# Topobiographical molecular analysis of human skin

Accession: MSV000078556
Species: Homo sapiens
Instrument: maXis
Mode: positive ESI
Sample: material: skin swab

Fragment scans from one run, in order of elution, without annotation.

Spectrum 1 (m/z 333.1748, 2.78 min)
# 50-100%
333.1699
# 20-50%
322.1794 330.6643
# 5-20%
149.0586 322.6808 330.1631 331.1642 331.6632
# 0-5%
305.1589 323.1709

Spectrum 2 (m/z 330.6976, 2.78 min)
# 50-100%
311.1869 322.1796 322.6834
# 20-50%
149.0608 207.0539 237.0630 264.0850 269.1464 307.1049 311.6888

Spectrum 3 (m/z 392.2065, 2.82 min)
# 50-100%
392.2020
# 20-50%
381.2117
# 5-20%
266.2013 373.2066 381.7086 382.2128 389.7041 390.2083
# 0-5%
221.0756 239.0234

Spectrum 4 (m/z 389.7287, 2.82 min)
# 50-100%
381.2092
# 20-50%
381.7125
# 5-20%
133.0829 303.6949 306.6784 340.1794 370.2217 370.7218 378.7327 382.2139

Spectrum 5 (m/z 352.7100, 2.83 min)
# 50-100%
344.1935
# 20-50%
333.2008 333.7004
# 5-20%
133.0870 167.0689 247.1371 263.0853 341.7137 344.6950 345.1950

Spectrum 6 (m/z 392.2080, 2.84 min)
# 50-100%
381.2054 381.7148 389.6935
# 20-50%
328.1828 382.2195 386.2274 389.1964 389.7270 390.2275
# 5-20%
294.1397

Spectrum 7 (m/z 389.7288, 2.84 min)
# 50-100%
381.2109
# 20-50%
370.2178 381.7122
# 5-20%
162.0018 173.0866 270.1214 335.1645 355.1861 370.7245 379.1917

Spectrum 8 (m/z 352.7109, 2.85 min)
# 50-100%
344.1921
# 20-50%
333.2000 344.6951
# 5-20%
133.0832 177.1118 225.1195 330.1621 333.7038 341.7132 345.1924

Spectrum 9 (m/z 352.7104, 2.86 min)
# 50-100%
344.1940
# 20-50%
333.1989 344.6924
# 5-20%
133.0848 263.0824 295.0592 313.1766 341.7146 345.1913 349.1854

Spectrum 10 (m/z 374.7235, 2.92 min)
# 50-100%
366.2057
# 20-50%
247.1343 355.2151 355.7139 366.7073
# 5-20%
133.0890 322.1790 363.7285 364.2276 372.2432

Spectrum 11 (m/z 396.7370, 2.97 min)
# 50-100%
388.2192
# 20-50%
377.2263 385.7386 386.2440 388.7202
# 5-20%
133.0840 291.1579 386.7403 389.2213 396.7331

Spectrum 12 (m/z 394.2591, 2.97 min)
# 50-100%
388.2196 388.7231
# 20-50%
133.0848 377.2282 377.7285 385.7408 386.2487
# 5-20%
313.1745 352.1798 389.2232

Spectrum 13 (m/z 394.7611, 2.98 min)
# 50-100%
388.2184
# 20-50%
377.2268 385.7406 388.7198
# 5-20%
133.0853 280.1726 378.2302 386.2377 389.2172 393.2126

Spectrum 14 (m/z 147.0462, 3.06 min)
# 50-100%
147.0448
# 5-20%
103.0536 104.0132 105.0324 124.0192 131.9991
# 0-5%
122.0192 130.0093

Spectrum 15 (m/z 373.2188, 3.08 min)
# 50-100%
133.0853 362.2238 362.7237
# 20-50%
166.0914 177.1108 199.1255 221.1399 254.1415 370.7327 371.2340

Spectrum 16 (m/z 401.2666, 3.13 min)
# 50-100%
392.7479 395.2261
# 20-50%
133.0861 384.2349 384.7356 393.2473 395.7263
# 5-20%
298.1697 385.2359 393.7477

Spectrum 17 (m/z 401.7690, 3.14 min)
# 50-100%
392.7481 395.2272
# 20-50%
384.2364 393.2503 395.7269
# 5-20%
133.0849 177.1134 221.1342 254.1449 265.1660

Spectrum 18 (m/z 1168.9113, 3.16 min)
# 50-100%
309.2147
# 20-50%
595.4393
# 5-20%
184.1682 206.1510 251.2095 310.2173 596.4436 881.6635 882.6672

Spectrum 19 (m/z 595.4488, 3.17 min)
# 50-100%
309.2151 595.4406
# 20-50%
206.1511 251.2092
# 5-20%
184.1707 310.2184
# 0-5%
126.0517

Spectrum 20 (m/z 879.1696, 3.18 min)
# 50-100%
309.2158 595.4399
# 5-20%
310.2169 449.3198 449.8220 596.4438
# 0-5%
735.5444

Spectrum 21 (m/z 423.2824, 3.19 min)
# 50-100%
414.7607 417.2390
# 20-50%
406.2482 415.2631 417.7417
# 5-20%
133.0857 177.1115 221.1356 406.7464 415.7666

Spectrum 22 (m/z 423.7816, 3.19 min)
# 50-100%
414.7623 417.2397
# 20-50%
406.2460 415.2639 417.7400
# 5-20%
133.0862 232.1291 395.2215 406.7481 423.7762

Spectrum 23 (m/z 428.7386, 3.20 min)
# 50-100%
417.2370 417.7398 418.2435 426.2540
# 20-50%
133.0868 144.0750 210.1188 232.1313 425.7486 426.7506

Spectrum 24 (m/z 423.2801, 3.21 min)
# 50-100%
414.7621 417.2385
# 20-50%
406.2463 415.2604 417.7415 423.2744
# 5-20%
133.0863 177.1119 243.1437 406.7456

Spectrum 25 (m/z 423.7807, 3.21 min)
# 50-100%
414.7620 417.2390
# 20-50%
406.2477 415.2625 417.7417
# 5-20%
232.1340 243.1505 254.1380 276.1536 418.2404

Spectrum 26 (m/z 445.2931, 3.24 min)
# 50-100%
436.7738 439.2524
# 20-50%
437.2784 439.7556 445.2892
# 5-20%
133.0858 232.1287 276.1549 428.2584 437.7791

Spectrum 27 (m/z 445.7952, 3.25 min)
# 50-100%
436.7743 439.2527
# 20-50%
133.0864 428.2617 437.2757 439.7557
# 5-20%
177.1113 428.7644 437.7758 445.7896

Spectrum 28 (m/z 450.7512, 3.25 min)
# 50-100%
439.2524 439.7540 447.7640 448.2670 450.7447
# 20-50%
133.0859 440.2605 448.7681
# 5-20%
177.1102 440.7653

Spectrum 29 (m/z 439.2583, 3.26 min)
# 50-100%
133.0854 265.1610 428.2610 428.7635 436.7761
# 20-50%
177.1124 221.1384 232.1312 254.1453 437.2779

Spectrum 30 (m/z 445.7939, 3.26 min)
# 50-100%
436.7721 439.2552
# 20-50%
437.2776 439.7579 445.7908
# 5-20%
133.0834 221.1403 428.2595 428.7651 440.7712

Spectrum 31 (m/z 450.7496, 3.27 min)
# 50-100%
439.2556 439.7545 450.7430
# 20-50%
133.0852 188.1066 447.7633 448.2664 448.7610
# 5-20%
298.6712 327.9781

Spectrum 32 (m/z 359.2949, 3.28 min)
# 50-100%
256.2278
# 5-20%
97.0668 231.1014 254.2081 257.2324 258.2379 267.1005 278.0400 294.9242 359.2931

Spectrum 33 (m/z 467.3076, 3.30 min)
# 50-100%
458.7894 461.2671 467.3014
# 20-50%
450.2739 459.2889 461.7670
# 5-20%
133.0851 177.1126 450.7792 459.7890

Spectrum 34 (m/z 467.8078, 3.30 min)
# 50-100%
458.7885 459.2887 461.2648
# 20-50%
461.7646 467.8016
# 5-20%
177.1126 210.1168 221.1374 254.1463 450.2762

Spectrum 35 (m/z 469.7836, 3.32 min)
# 50-100%
458.7871 461.2646 469.7790
# 20-50%
133.0835 459.2878 461.7644 467.3015 467.7980
# 5-20%
450.2797 462.2648

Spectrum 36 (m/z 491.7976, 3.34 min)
# 50-100%
483.2790 491.7923
# 20-50%
480.8013 481.3017 483.7799 489.3147
# 5-20%
133.0856 177.1121 472.2887 489.8164

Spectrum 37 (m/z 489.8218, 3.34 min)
# 50-100%
480.8024 483.2775
# 20-50%
133.0855 481.3014 483.7802
# 5-20%
177.1146 254.1363 472.2853 472.7857 481.8057

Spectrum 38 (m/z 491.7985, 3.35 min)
# 50-100%
483.2783 489.3143 491.7919
# 20-50%
480.8015 481.3041 489.8154
# 5-20%
133.0875 177.1129 483.7785 484.2796

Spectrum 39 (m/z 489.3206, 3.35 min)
# 50-100%
480.8028 483.2776 489.3136
# 20-50%
133.0855 481.3000 481.8028 483.7805
# 5-20%
177.1147 276.1581 484.2792

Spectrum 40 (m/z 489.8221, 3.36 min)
# 50-100%
480.8022 483.2774 489.8172
# 20-50%
133.0861 481.3011 483.7796 484.2773
# 5-20%
102.0690 472.2962 481.8043

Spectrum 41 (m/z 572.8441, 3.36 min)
# 50-100%
570.3542 570.8628 572.8373
# 20-50%
561.8505
# 5-20%
481.2564 525.2800 562.3475 562.8428 564.3275 564.8324

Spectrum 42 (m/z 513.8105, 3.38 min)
# 50-100%
513.8035
# 20-50%
502.8131 505.2918 511.3274 511.8275
# 5-20%
133.0853 503.3173 503.8181 505.7916 506.2922

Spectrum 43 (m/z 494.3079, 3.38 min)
# 50-100%
133.0857 177.1120 199.1251 221.1378 243.1510 265.1642
# 20-50%
102.0673 111.0698 287.1735 309.1923

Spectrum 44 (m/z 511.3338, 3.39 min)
# 50-100%
502.8135 511.3272
# 20-50%
503.3161 505.2909
# 5-20%
133.0865 177.1132 295.6909 494.2989 503.8129 505.7941

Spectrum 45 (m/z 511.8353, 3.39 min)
# 50-100%
502.8143 503.3147 505.2920 511.8304
# 20-50%
133.0850 505.7949
# 5-20%
177.1138 503.8158 504.3184 506.2926

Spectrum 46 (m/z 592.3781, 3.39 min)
# 50-100%
592.3703
# 20-50%
583.8604 584.3627 586.3333
# 5-20%
133.0845 481.2644 581.3093 584.8754 586.8363 587.3464

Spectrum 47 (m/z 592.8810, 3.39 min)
# 50-100%
583.8562 586.3354 592.8749
# 20-50%
133.0852 437.2287 525.2878 569.3103 584.3580 584.8672 586.8363

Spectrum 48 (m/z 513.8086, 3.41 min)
# 50-100%
511.3300 513.8063
# 20-50%
502.8123 503.8145 505.2918
# 5-20%
494.3073 503.3085 503.3988 506.2937 511.8351

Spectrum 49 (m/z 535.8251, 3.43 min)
# 50-100%
535.8185
# 20-50%
533.3388 533.8437
# 5-20%
133.0859 524.8286 525.3308 527.3056 527.8065
# 0-5%
177.1105 528.3093

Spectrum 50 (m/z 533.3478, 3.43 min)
# 50-100%
524.8260 533.3401
# 20-50%
525.3303 527.3061
# 5-20%
133.0855 525.8276 526.3341 527.8062
# 0-5%
144.0774 516.3199

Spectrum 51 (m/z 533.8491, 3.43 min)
# 50-100%
524.8280 533.8415
# 20-50%
133.0850 525.3280 525.8307 527.3059
# 5-20%
177.1120 221.1402 527.8047 528.3076

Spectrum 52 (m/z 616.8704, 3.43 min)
# 50-100%
616.8633
# 20-50%
605.8738 614.3868 614.8887
# 5-20%
481.2559 525.2838 606.3686 606.8866 608.3495 608.8472

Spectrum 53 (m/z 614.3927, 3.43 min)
# 50-100%
614.3859
# 20-50%
606.8760
# 5-20%
133.0853 481.2622 569.3128 597.3516 605.8719 606.3717 608.3518 608.8512

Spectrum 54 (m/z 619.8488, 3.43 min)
# 50-100%
616.8634 617.3658 619.8427
# 20-50%
617.8667
# 5-20%
133.0890 362.1929 525.2842 569.3094 608.3450 608.8546

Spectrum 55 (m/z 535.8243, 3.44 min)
# 50-100%
533.3428 535.8170
# 20-50%
533.8409
# 5-20%
133.0876 177.1111 516.8180 524.8273 525.3317 527.3109 527.8070

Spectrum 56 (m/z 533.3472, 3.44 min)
# 50-100%
533.3401
# 20-50%
524.8318
# 5-20%
133.0859 221.1377 516.3214 525.3264 525.8298 527.3026 527.8040 528.3118

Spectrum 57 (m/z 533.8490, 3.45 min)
# 50-100%
133.0836 525.3384 527.3067 528.3085
# 20-50%
102.0697 144.0843 295.6826 500.2454 524.8300 525.8318

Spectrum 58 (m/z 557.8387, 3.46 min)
# 50-100%
557.8307
# 20-50%
555.3565 555.8560
# 5-20%
133.0854 177.1104 546.8420 547.3399 549.3184 549.8181
# 0-5%
547.8448

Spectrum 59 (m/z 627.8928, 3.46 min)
# 50-100%
627.8882
# 5-20%
110.0598 133.0853 134.0858 177.1175 295.7066 569.3175 606.3852 619.3790 619.8678

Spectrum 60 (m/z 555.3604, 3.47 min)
# 50-100%
555.3550
# 20-50%
546.8419 547.3444
# 5-20%
133.0856 177.1155 538.8348 547.8361 549.3154 549.8199 550.3315

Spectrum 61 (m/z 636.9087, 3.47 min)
# 50-100%
133.0857 481.2608 627.8829 630.3632
# 20-50%
405.2094 493.2597 569.3050 628.3911 628.8969 630.8630

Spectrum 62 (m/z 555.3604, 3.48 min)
# 50-100%
555.3532
# 20-50%
546.8371 549.3197
# 5-20%
133.0857 177.1139 547.3389 547.8417 548.3571 549.8148
# 0-5%
550.3165

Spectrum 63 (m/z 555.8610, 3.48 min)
# 50-100%
555.8539
# 20-50%
133.0864 546.8391 547.3356 549.3135
# 5-20%
177.1122 306.1561 538.3304 547.8352 549.8184

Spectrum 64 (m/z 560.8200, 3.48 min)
# 50-100%
557.8278 558.3306
# 20-50%
549.8178 558.8334
# 5-20%
188.0983 549.3105 550.3134 550.8236 557.2770 559.2963

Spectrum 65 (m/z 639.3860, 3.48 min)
# 50-100%
133.0831 636.3930 636.9023 637.4003 639.3764
# 20-50%
101.0590 177.1099 265.1555 626.3498 628.8875

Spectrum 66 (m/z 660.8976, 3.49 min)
# 50-100%
658.4125 660.8896
# 20-50%
658.9124
# 5-20%
133.0858 649.8987 650.3972 650.9014 652.3756 652.8737
# 0-5%
177.1115

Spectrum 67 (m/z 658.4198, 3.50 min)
# 50-100%
658.4121
# 20-50%
133.0861
# 5-20%
177.1128 481.2658 525.2823 569.3107 613.3402 649.8975 650.3986 652.3690

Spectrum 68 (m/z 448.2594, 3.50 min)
# 50-100%
435.2529 440.9257 442.9153 443.2483
# 20-50%
277.0927 305.1611 405.2120 437.2375 441.2586 441.9379

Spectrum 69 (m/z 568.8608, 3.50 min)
# 50-100%
568.8546
# 5-20%
102.0680 131.0704 133.0852 177.1120 221.1365 276.1556 317.6971 560.3393 560.8437

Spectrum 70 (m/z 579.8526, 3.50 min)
# 50-100%
577.3665 579.8447
# 20-50%
577.8696
# 5-20%
133.0854 177.1100 568.8517 569.3599 571.3290 571.8306
# 0-5%
221.1371

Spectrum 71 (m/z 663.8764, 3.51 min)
# 50-100%
660.8889 661.3885 663.8698
# 20-50%
661.8898
# 5-20%
133.0837 569.3204 652.3680 652.8805 653.3752 660.3567

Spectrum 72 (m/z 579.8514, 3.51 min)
# 50-100%
577.3708 579.8460
# 20-50%
577.8706
# 5-20%
133.0877 568.8544 569.3572 571.3328 571.8354
# 0-5%
177.1139 572.3320

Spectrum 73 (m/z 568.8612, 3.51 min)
# 50-100%
102.0709 133.0848 177.1113 274.1751 295.6887 317.6993 527.3137 560.3358 560.8412 561.3386

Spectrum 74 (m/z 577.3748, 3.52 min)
# 50-100%
577.3696
# 20-50%
133.0859 177.1118 569.3574
# 5-20%
102.0657 490.0794 568.8561 569.8698 571.3448 572.3425

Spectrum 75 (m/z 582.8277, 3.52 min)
# 50-100%
579.8461 580.3468 580.8503 582.8260
# 5-20%
177.1142 309.1905 393.2134 571.3318 571.8339 579.9013

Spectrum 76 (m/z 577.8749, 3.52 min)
# 50-100%
577.8736
# 20-50%
133.0854 568.8499
# 5-20%
102.0665 144.0784 177.1089 569.3559 569.8670 571.3280 571.8346

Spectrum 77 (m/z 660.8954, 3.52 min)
# 50-100%
660.8898
# 20-50%
133.0849 134.0863 221.1373 283.1689 569.3356 652.8748 658.4102 658.9132
# 5-20%
493.2534

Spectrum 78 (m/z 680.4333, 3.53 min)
# 50-100%
680.4268
# 20-50%
133.0861
# 5-20%
177.1105 393.2109 481.2661 569.3147 581.3050 671.9171 672.4110 674.3908

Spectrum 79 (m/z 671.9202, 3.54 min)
# 50-100%
671.9109
# 5-20%
133.0862 177.1118 437.2273 482.2735 604.3375 627.3362 663.3971 663.9028 669.3777

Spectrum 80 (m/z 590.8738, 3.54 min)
# 50-100%
590.8657
# 5-20%
133.0849 177.1124 221.1410 243.1494 397.2540 568.8521 582.3613 582.8629
# 0-5%
230.1566

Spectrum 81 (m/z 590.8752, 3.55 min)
# 50-100%
590.8677
# 20-50%
133.0866
# 5-20%
175.1012 177.1103 221.1364 276.1567 309.1911 582.3530 582.8606
# 0-5%
546.8500

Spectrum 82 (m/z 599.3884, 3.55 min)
# 50-100%
133.0856 590.8692 591.8701
# 20-50%
177.1165 416.9150 555.2540 577.5244 591.3755 593.8500 594.3503

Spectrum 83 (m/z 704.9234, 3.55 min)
# 50-100%
702.4382 702.9391 704.9159
# 5-20%
133.0857 177.1129 569.3136 570.3199 613.3377 693.9286 696.4039

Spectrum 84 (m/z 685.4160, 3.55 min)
# 50-100%
685.4122
# 5-20%
133.0860 682.9073 683.4084 683.9028
# 0-5%
131.0706 175.0923 177.1141 610.8735 682.3842

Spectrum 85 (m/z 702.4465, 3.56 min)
# 50-100%
702.4371
# 20-50%
133.0868
# 5-20%
177.1133 481.2647 525.2962 569.3083 669.3702 694.4280 694.9328 696.4033

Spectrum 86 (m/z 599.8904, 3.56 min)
# 50-100%
599.8831
# 20-50%
590.8676 598.3649
# 5-20%
102.0703 133.0862 144.0794 166.0912 557.5425 575.4479 591.3668

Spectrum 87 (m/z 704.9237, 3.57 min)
# 50-100%
702.4387 702.9399 704.9150
# 5-20%
133.0852 177.1137 481.2702 693.9251 694.4220 696.4022 696.9099

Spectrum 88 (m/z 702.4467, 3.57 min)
# 50-100%
133.0853
# 20-50%
177.1107 481.2546 482.2619 569.3150 581.3307 657.3645 693.9232 694.4288 696.9077

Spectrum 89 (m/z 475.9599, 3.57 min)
# 50-100%
133.0871 462.9539 470.2784 470.9416 471.9297
# 20-50%
463.2913 464.9427 469.2950 469.9272 472.2671

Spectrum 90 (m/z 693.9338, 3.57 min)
# 50-100%
693.9275
# 5-20%
99.0410 113.0605 133.0838 421.2699 464.2886 569.3109 621.8605 685.4170 685.9155

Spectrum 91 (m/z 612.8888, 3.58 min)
# 50-100%
133.0848
# 20-50%
177.1129 340.2243 354.2123 397.2421 604.3503 604.8491
# 5-20%
221.1334 384.4359 405.1615

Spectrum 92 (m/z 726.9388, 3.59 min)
# 50-100%
724.4523 724.9512 726.9290
# 5-20%
133.0860 177.1127 525.2888 613.3479 715.9457 716.4396 718.9175

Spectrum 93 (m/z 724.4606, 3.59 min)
# 50-100%
724.4498
# 20-50%
133.0857
# 5-20%
177.1121 481.2617 525.2927 569.3132 713.3956 715.9362 716.4333 718.4160

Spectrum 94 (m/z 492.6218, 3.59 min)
# 50-100%
484.9535 485.2877 486.9393
# 20-50%
133.0863 232.1309 479.2812 481.2599 487.2709 490.9633
# 5-20%
485.9524

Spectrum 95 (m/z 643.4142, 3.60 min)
# 50-100%
643.4062
# 20-50%
133.0854
# 5-20%
124.0810 144.0771 177.1111 634.8983 635.3934 635.8907 637.3704
# 0-5%
537.8333

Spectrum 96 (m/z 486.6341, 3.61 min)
# 50-100%
133.0855 177.1129 221.1405
# 20-50%
199.1225 239.1468 265.1642 371.2272 415.2534 471.9464 483.3002

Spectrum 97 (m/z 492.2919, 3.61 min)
# 50-100%
133.0858 484.9508 486.9561
# 20-50%
177.1119 178.1158 221.1376 243.1523 481.2609 485.2892 487.2882

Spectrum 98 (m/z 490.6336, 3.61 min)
# 50-100%
133.0858
# 20-50%
177.1110 188.0990 221.1366 484.9573 485.2834 486.9496
# 5-20%
102.0656 437.2362 487.2993

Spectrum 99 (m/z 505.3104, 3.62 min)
# 50-100%
497.9795 498.3128 499.9632 500.2972 501.2838 505.3040
# 20-50%
133.0866 493.9526 494.2904 499.2757

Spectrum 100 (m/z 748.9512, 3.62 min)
# 50-100%
746.4623 746.9641 748.9417
# 5-20%
133.0865 177.1114 525.2911 569.3237 613.3372 669.3652 740.4272

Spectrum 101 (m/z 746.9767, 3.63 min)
# 50-100%
133.0868 177.1126
# 20-50%
124.0834 393.2061 437.2368 481.2560 613.3391 657.3721 738.4442 740.4196

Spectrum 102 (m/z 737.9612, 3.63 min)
# 50-100%
737.9518
# 20-50%
133.0852
# 5-20%
131.0733 146.0935 177.1091 217.1089 309.2289 694.4218 709.0420 728.9260

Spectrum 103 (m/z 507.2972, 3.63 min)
# 50-100%
133.0855 177.1125 494.2880 499.9659 501.2807 505.3006 507.3008
# 20-50%
493.9562 499.2710 500.3106

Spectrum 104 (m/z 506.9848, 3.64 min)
# 50-100%
133.0851 177.1136 506.9792
# 20-50%
199.1251 221.1377 265.1647 309.1899 501.2986 501.9713
# 5-20%
155.0981

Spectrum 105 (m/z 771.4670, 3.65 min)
# 50-100%
768.4783 768.9810 769.4802 771.4595
# 20-50%
133.0860 177.1112
# 5-20%
134.0923 178.1131 657.3638 760.4684

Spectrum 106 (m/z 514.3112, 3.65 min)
# 50-100%
133.0856 506.9753 512.6547
# 20-50%
177.1130 221.1392 501.6508 507.3110 507.9820 508.9614 509.2934

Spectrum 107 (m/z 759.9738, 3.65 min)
# 50-100%
759.9644
# 20-50%
133.0868
# 5-20%
142.0891 177.1083 295.1702 569.3137 613.3377 621.8705 739.9822 757.4397

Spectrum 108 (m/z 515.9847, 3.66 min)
# 50-100%
133.0855 177.1121 221.1374 514.3027 515.9773
# 20-50%
199.1262 506.9811 507.3105 512.9879
# 5-20%
243.1502

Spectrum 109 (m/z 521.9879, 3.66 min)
# 50-100%
133.0858 177.1119 515.9699 521.9844
# 20-50%
102.0672 199.1249 221.1382 265.1632 514.3040 516.6205

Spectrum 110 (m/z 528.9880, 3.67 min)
# 50-100%
521.6509 527.3282
# 20-50%
133.0853 177.1116 221.1390 521.9870 523.3036
# 5-20%
523.6429 523.9680 525.2864

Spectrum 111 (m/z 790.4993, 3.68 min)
# 50-100%
790.4879
# 20-50%
133.0857
# 5-20%
131.0704 177.1117 283.1899 437.2453 613.3362 658.3525 713.3735 781.9774

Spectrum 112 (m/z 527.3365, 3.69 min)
# 50-100%
133.0856
# 20-50%
177.1127 199.1273 221.1395 243.1507 309.1923 503.3043 515.9702 521.6574 527.3323

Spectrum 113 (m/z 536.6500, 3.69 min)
# 50-100%
133.0861 177.1122 528.9840 529.6482 530.6496 530.9818 534.6558
# 20-50%
243.1505 529.3181 534.9904

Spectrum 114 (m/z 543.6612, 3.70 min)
# 50-100%
133.0855 536.3295 542.0041 543.6544
# 20-50%
177.1123 199.1279 221.1378 265.1674 536.6662 538.3080

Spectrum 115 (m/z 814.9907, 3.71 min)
# 50-100%
812.5032 813.0065 814.9852
# 20-50%
133.0864 177.1133
# 5-20%
89.0613 221.1415 569.3179 657.3752 804.4990

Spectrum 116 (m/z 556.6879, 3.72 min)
# 50-100%
556.6801
# 20-50%
102.0671 133.0851 177.1111 393.2105 551.0106 551.3405 552.6550 552.9939 553.3243

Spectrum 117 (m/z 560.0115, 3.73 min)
# 50-100%
133.0857 177.1115 221.1379 558.3308
# 20-50%
199.1246 243.1523
# 5-20%
265.1637 309.1906 327.2012 556.6749

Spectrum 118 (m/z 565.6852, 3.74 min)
# 50-100%
133.0863 177.1116
# 20-50%
221.1396 265.1656 552.9850 558.6655 560.0024 563.0245 564.0106
# 5-20%
243.1493
